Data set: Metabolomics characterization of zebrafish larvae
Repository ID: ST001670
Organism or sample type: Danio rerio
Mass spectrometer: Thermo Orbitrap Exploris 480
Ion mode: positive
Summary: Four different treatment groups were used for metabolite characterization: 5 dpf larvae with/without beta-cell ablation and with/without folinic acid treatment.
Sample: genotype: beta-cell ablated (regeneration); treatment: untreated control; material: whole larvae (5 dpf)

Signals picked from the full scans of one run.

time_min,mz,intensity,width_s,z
3.74,408.791,1.1e5,12,-
3.75,538.387,5.9e5,11,1
3.75,387.768,7.4e4,10,-
3.77,496.291,2.5e5,14,-
3.77,221.092,2.0e5,5,-
3.78,756.518,1.7e5,9,1
3.78,875.072,9.2e4,10,-
3.78,492.418,7.9e4,13,-
3.79,707.076,1.9e5,16,-
3.79,712.068,1.8e5,12,-
3.80,287.044,8.5e4,12,-
3.80,509.460,7.8e4,21,-
3.81,518.322,5.4e5,16,1
3.81,553.406,3.2e5,11,-
3.81,495.328,2.6e5,16,-
3.81,101.071,1.9e5,3,-
3.81,179.040,1.9e5,14,-
3.81,740.522,1.7e5,10,1
3.81,721.055,1.5e5,16,-
3.81,206.067,9.6e4,39,-
3.81,285.047,9.0e4,16,-
3.81,342.044,8.8e4,13,-
3.81,99.055,7.3e4,24,-
3.81,123.055,7.2e4,8,-
3.82,508.376,2.0e5,10,1
3.82,500.277,1.7e5,22,-
3.82,574.317,1.6e5,10,-
3.83,94.841,1.9e5,7,-
3.83,177.043,1.6e5,16,-
3.83,478.330,1.3e5,12,-
3.84,338.051,1.9e5,14,-
3.84,506.325,1.8e5,9,1
3.84,708.496,1.1e5,10,-
3.84,336.053,1.1e5,11,-
3.84,872.077,7.7e4,12,-
3.86,802.538,4.6e5,33,-
3.86,484.436,2.0e5,13,1
3.86,494.359,1.7e5,12,-
3.86,873.075,8.9e4,9,1
3.86,710.071,8.1e4,16,-
3.87,85.076,6.5e5,4,-
3.87,508.457,2.1e5,23,-
3.87,340.047,1.4e5,16,-
3.87,221.086,1.3e5,27,-
3.87,548.335,9.1e4,12,-
3.87,388.227,8.7e4,6,-
3.87,502.291,8.6e4,11,-
3.90,334.059,1.2e5,10,-
3.91,510.391,1.7e5,8,1
3.91,566.418,8.8e4,7,-
3.91,90.057,8.0e4,22,-
3.92,224.092,6.7e5,25,1
3.92,504.306,3.1e5,7,1
3.92,464.314,1.6e5,10,-
3.92,401.783,7.4e4,6,-
3.94,188.128,7.0e5,18,-
3.94,345.087,6.3e5,9,1
3.94,606.450,6.2e5,8,1
3.94,165.064,4.7e5,33,-
3.94,580.434,2.9e5,7,1
3.94,341.305,1.9e5,8,1
3.94,212.092,1.5e5,8,-
3.94,182.081,1.5e5,34,-
3.94,435.814,1.1e5,6,2
3.94,422.807,9.6e4,7,2
3.94,832.489,8.1e4,8,-
3.94,153.091,7.3e4,20,-
3.95,463.128,1.6e5,13,-
3.96,139.050,3.3e5,14,-
3.96,478.293,2.1e5,13,1
3.96,216.123,1.6e5,19,-
3.96,314.119,8.5e4,48,-
3.97,145.097,1.3e5,3,-
3.97,476.275,1.0e5,10,-
3.97,214.082,7.3e4,17,-
3.98,94.729,6.2e5,21,-
3.98,803.542,2.5e5,33,-
3.98,340.260,1.4e5,33,-
3.98,94.727,1.4e5,20,-
3.98,538.423,1.0e5,7,-
3.98,452.278,7.5e4,18,-
3.99,252.073,5.7e5,33,-
3.99,223.096,4.4e5,34,-
3.99,94.841,3.5e5,18,-
3.99,234.062,3.2e5,35,1
3.99,358.113,2.0e5,35,-
3.99,468.342,1.2e5,9,1
3.99,313.274,1.2e5,7,-
3.99,311.110,1.1e5,33,-
3.99,151.061,9.4e4,17,-
3.99,277.138,9.1e4,12,-
3.99,253.141,8.4e4,11,-
3.99,166.072,7.3e4,33,-
4.00,97.620,1.6e5,8,-
4.00,97.731,9.0e4,6,-
4.00,436.282,7.7e4,7,-
4.00,121.040,7.2e4,12,-
4.01,169.043,6.6e5,21,1
4.01,852.597,4.2e5,18,-
4.01,267.157,3.0e5,10,-
4.01,736.528,1.9e5,18,1
4.03,244.081,6.3e5,11,-
4.03,124.087,3.5e5,3,-
4.03,150.055,2.9e5,16,-
4.03,101.071,2.0e5,3,-
4.03,580.361,1.9e5,10,1
4.03,202.180,1.8e5,31,-
4.03,874.536,1.5e5,17,1
4.03,260.054,1.5e5,10,-
4.03,316.065,1.2e5,16,-
4.04,276.146,1.8e5,19,-
4.05,440.314,1.6e5,8,1
4.05,233.149,1.4e5,16,-
4.05,456.135,7.9e4,23,-
4.07,726.507,1.0e5,24,-
4.08,826.596,1.9e5,25,1
4.08,196.103,9.8e4,25,-
4.12,512.371,4.4e5,8,1
4.12,407.118,1.4e5,22,-
4.12,92.948,9.9e4,8,-
4.14,752.522,5.3e5,23,-
4.14,784.549,1.8e5,33,-
4.14,194.097,1.7e5,25,-
4.14,738.449,1.1e5,35,-
4.14,87.625,8.3e4,21,-
4.15,261.127,6.3e5,51,-
4.15,281.107,1.7e5,18,-
4.15,403.378,1.3e5,25,-
4.15,243.134,1.3e5,19,-
4.15,302.086,1.2e5,16,-
4.15,787.511,1.1e5,21,-
4.15,197.096,1.1e5,22,-
4.19,786.507,2.2e5,27,-
4.19,453.344,1.1e5,34,-
4.19,785.553,9.3e4,35,-
4.19,702.213,9.1e4,24,1
4.20,85.076,2.5e5,3,-
4.20,753.526,2.4e5,25,-
4.20,420.405,1.5e5,25,1
4.20,858.504,1.0e5,16,1
4.26,89.396,1.2e5,10,-
4.26,97.843,8.3e4,5,-
4.28,93.059,1.0e5,9,-
4.31,866.570,3.0e5,22,-
4.31,92.948,2.6e5,20,-
4.31,97.618,1.7e5,26,-
4.31,93.059,1.2e5,11,-
4.31,97.843,9.1e4,8,-
4.31,424.145,8.8e4,31,-
4.31,177.048,7.7e4,22,-
4.31,868.579,7.6e4,20,-
4.31,87.625,7.5e4,7,-
4.32,675.544,4.5e5,28,1
4.32,97.731,4.2e5,26,-
4.32,566.499,7.8e4,23,-
4.32,89.507,7.2e4,10,-
4.34,85.076,2.2e5,10,-
4.34,192.123,9.9e4,20,-
4.38,867.573,1.9e5,21,-
4.38,82.048,1.3e5,27,-
4.38,419.316,8.1e4,30,-
4.40,190.072,8.8e4,12,-
4.40,74.025,8.4e4,7,-
4.40,94.953,8.2e4,7,-
4.41,762.544,6.0e5,31,1
4.41,180.088,3.0e5,22,-
4.41,277.105,1.7e5,20,-
4.41,118.061,1.4e5,12,-
4.41,89.507,1.1e5,7,-
4.41,663.454,1.0e5,54,1
4.41,690.512,9.6e4,5,-
4.41,236.107,7.7e4,6,-
4.42,531.170,5.8e5,18,-
4.42,319.085,3.3e5,32,1
4.42,750.542,2.1e5,34,1
4.42,768.551,2.0e5,52,1
4.42,204.093,7.5e4,50,-
4.43,190.180,6.4e5,26,1
4.43,210.062,1.5e5,29,-
4.43,262.130,1.4e5,34,-
4.43,370.099,1.3e5,11,-
4.43,97.842,7.8e4,4,-
4.45,193.059,1.5e5,18,1
4.46,254.088,5.9e5,26,-
4.46,613.173,3.0e5,27,-
4.46,328.089,1.1e5,7,-
4.46,74.025,1.0e5,6,-
4.47,252.087,8.0e4,21,-
4.47,86.505,7.6e4,4,-
4.48,82.053,4.2e5,13,-
4.50,236.065,4.6e5,25,1
4.50,236.062,4.4e5,25,1
4.50,296.077,2.7e5,30,-
4.50,89.396,2.4e5,13,-
4.50,532.173,1.8e5,15,-
4.50,278.068,1.7e5,30,-
4.50,224.057,1.4e5,44,-
4.50,93.059,9.6e4,14,-
4.52,236.057,1.7e5,14,-
4.52,614.176,1.0e5,20,-
4.52,74.060,7.9e4,21,-
4.54,332.331,1.7e5,29,1
4.54,634.481,7.9e4,18,-
4.54,255.092,7.6e4,18,-
4.54,760.460,7.5e4,22,-
4.55,174.149,8.5e4,13,-
4.55,92.286,8.1e4,5,-
4.55,86.505,7.3e4,5,-
4.56,846.564,1.3e5,26,-
4.56,74.025,8.9e4,18,-
4.57,89.507,1.2e5,8,-
4.58,258.060,4.0e5,27,-
4.58,334.055,3.7e5,33,-
4.58,134.081,1.8e5,18,-
4.63,763.509,1.6e5,37,-
4.63,153.084,8.0e4,12,-
4.63,219.134,7.8e4,7,-
4.64,714.564,3.1e5,20,-
4.64,327.141,3.0e5,32,-
4.64,813.526,2.6e5,40,-
4.64,478.446,9.7e4,14,-
4.64,192.052,8.4e4,22,-
4.65,198.059,2.9e5,20,-
4.65,701.560,1.0e5,27,1
4.65,608.465,9.4e4,18,-
4.66,101.071,2.5e5,3,-
4.66,83.060,2.0e5,3,-
4.66,99.055,1.5e5,3,-
4.67,191.048,2.9e5,20,-
4.67,728.523,1.6e5,37,-
4.67,211.095,1.5e5,24,-
4.67,738.545,1.3e5,22,1
4.67,112.059,9.4e4,60,-
4.67,86.505,7.3e4,3,-
4.68,92.286,1.7e5,8,-
4.68,89.507,1.5e5,10,-
4.68,274.274,1.2e5,17,-
4.68,94.953,9.1e4,26,-
4.68,715.566,8.3e4,23,-
4.69,788.564,1.3e5,22,-
4.69,116.071,9.6e4,16,-
4.72,713.560,7.0e5,20,-
4.72,82.053,4.8e5,41,-
4.72,812.520,4.6e5,65,-
4.72,351.112,3.7e5,39,-
4.72,816.553,3.7e5,29,-
4.72,762.506,3.7e5,37,-
4.72,89.396,3.4e5,29,-
4.72,341.157,2.3e5,32,-
4.72,734.577,2.2e5,29,-
4.72,86.729,1.8e5,13,-
4.72,209.086,1.1e5,28,-
4.73,274.176,1.3e5,19,-
4.75,296.127,8.2e4,7,-
4.76,92.398,1.1e5,11,-
4.76,735.580,1.0e5,28,-
4.77,97.844,8.1e4,24,-
4.78,352.115,8.7e4,29,-
4.78,236.058,8.5e4,7,-
4.78,236.128,7.8e4,28,-
4.81,86.729,2.2e5,3,-
4.82,882.591,5.1e5,42,-
4.82,689.559,4.4e5,28,1
4.82,86.840,9.5e4,16,-
4.83,156.102,2.1e5,19,-
4.83,202.107,1.5e5,29,-
4.85,124.087,2.3e5,3,-
4.85,82.048,9.8e4,5,-
4.86,839.541,6.5e5,35,1
4.86,143.081,2.2e5,20,-
4.86,817.557,1.9e5,31,-
4.86,240.109,1.4e5,24,-
4.87,474.291,1.4e5,25,-
4.90,265.155,2.1e5,18,-
4.90,178.107,2.0e5,22,-
4.90,174.112,1.9e5,20,-
4.91,326.075,3.8e5,32,1
4.91,723.593,2.5e5,20,-
4.91,89.620,2.0e5,11,-
4.91,334.125,1.9e5,29,-
4.92,830.530,1.8e5,10,-
4.92,292.264,1.1e5,11,-
4.93,777.562,4.4e5,33,-
4.93,161.092,1.5e5,16,-
4.93,89.507,9.7e4,14,-
4.93,78.176,8.2e4,9,-
4.94,678.507,1.4e5,25,-
4.94,452.278,7.4e4,15,-
4.97,310.274,4.7e5,13,1
4.97,89.731,1.3e5,11,-
4.98,166.072,2.3e5,19,-
4.98,295.165,1.7e5,17,1
4.98,705.527,1.4e5,31,-
4.98,235.119,8.1e4,11,-
4.99,280.104,6.3e5,29,-
4.99,92.286,5.4e5,31,-
4.99,340.173,3.2e5,21,-
4.99,304.102,3.0e5,26,1
4.99,92.398,2.7e5,27,-
4.99,101.071,2.5e5,3,-
4.99,496.305,2.1e5,32,2
4.99,83.060,1.4e5,3,-
4.99,99.055,1.4e5,3,-
4.99,270.106,1.3e5,32,-
4.99,873.584,1.3e5,25,-
4.99,92.284,1.2e5,26,-
4.99,326.146,9.8e4,23,-
4.99,80.177,7.6e4,12,-
5.01,303.174,7.6e4,52,-
5.03,718.583,2.1e5,24,-
5.03,259.220,1.8e5,18,-
5.03,518.819,1.7e5,28,-
5.03,474.793,7.4e4,41,-
5.05,742.539,1.3e5,37,-
5.05,78.176,1.3e5,8,-
5.05,239.248,1.1e5,15,-
5.05,830.465,9.7e4,20,-
5.05,888.623,7.4e4,26,1
5.11,82.048,1.3e5,22,-
5.14,562.344,4.2e5,39,2
5.14,704.523,3.0e5,38,-
5.14,830.530,2.5e5,8,-
5.14,145.060,2.1e5,18,-
5.14,872.580,2.1e5,26,-
5.15,300.290,3.3e5,14,1
5.15,282.279,1.9e5,18,1
5.15,281.107,7.9e4,31,-
5.16,540.331,3.7e5,33,2
5.16,282.103,1.5e5,14,-
5.16,719.579,9.2e4,23,-
5.16,299.096,7.8e4,16,-
5.17,272.101,1.4e5,14,-
5.18,585.359,1.5e5,14,-
5.18,182.104,1.3e5,18,-
5.18,319.245,8.5e4,21,-
5.19,145.067,7.9e4,20,-
5.20,168.033,2.9e5,17,-
5.20,137.051,2.0e5,20,-
5.22,584.859,3.1e5,37,-
5.22,274.088,1.1e5,14,-
5.22,137.055,7.7e4,10,-
5.25,138.043,4.3e5,21,-
5.25,281.086,7.8e4,15,-
5.26,282.089,6.1e5,16,-
5.26,584.357,4.9e5,38,-
5.26,650.396,4.6e5,33,-
5.26,202.144,2.7e5,33,-
5.26,864.554,1.0e5,26,-
5.28,144.044,1.6e5,18,-
5.28,175.002,1.4e5,22,-
5.28,291.094,1.2e5,12,-
5.29,182.048,2.1e5,15,-
5.29,725.557,8.8e4,20,-
5.29,86.952,8.5e4,7,-
5.29,89.396,7.7e4,9,-
5.29,88.062,7.6e4,27,-
5.29,781.463,7.5e4,3,-
5.29,160.031,7.2e4,16,-
5.31,89.620,6.3e5,18,-
5.31,764.560,5.8e5,50,-
5.31,145.053,5.7e5,19,-
5.31,628.383,5.6e5,29,2
5.31,606.370,5.4e5,29,2
5.31,334.055,1.7e5,22,-
5.31,812.580,1.1e5,35,-
5.32,806.669,1.2e5,16,-
5.32,541.333,1.2e5,23,-
5.34,765.563,3.1e5,45,-
5.34,327.141,1.1e5,16,-
5.34,432.138,9.3e4,12,-
5.34,330.337,7.7e4,7,-
5.34,144.050,7.6e4,17,-
5.35,424.145,7.2e4,5,-
5.36,650.897,3.2e5,26,-
5.36,672.911,2.5e5,22,-
5.36,591.191,1.1e5,10,-
5.36,750.504,7.5e4,26,-
5.37,236.065,2.0e5,20,-
5.38,316.223,2.0e5,18,-
5.38,883.598,1.6e5,58,-
5.38,288.142,1.4e5,24,-
5.38,372.116,1.1e5,14,-
5.38,92.398,8.5e4,11,-
5.38,155.154,7.7e4,18,-
5.40,319.084,1.4e5,11,-
5.40,815.542,9.9e4,25,-
5.40,170.081,7.3e4,14,-
5.41,78.176,3.8e5,32,-
5.41,694.422,3.1e5,27,-
5.41,263.142,3.0e5,19,-
5.41,184.073,1.6e5,36,-
5.41,78.287,1.5e5,12,-
5.41,673.412,1.4e5,10,-
5.41,752.559,1.0e5,15,-
5.41,735.602,9.7e4,20,-
5.41,86.952,9.5e4,5,-
5.41,260.084,7.8e4,6,-
5.44,374.132,1.2e5,14,-
5.45,772.527,8.0e4,23,-
5.45,247.111,7.2e4,43,-
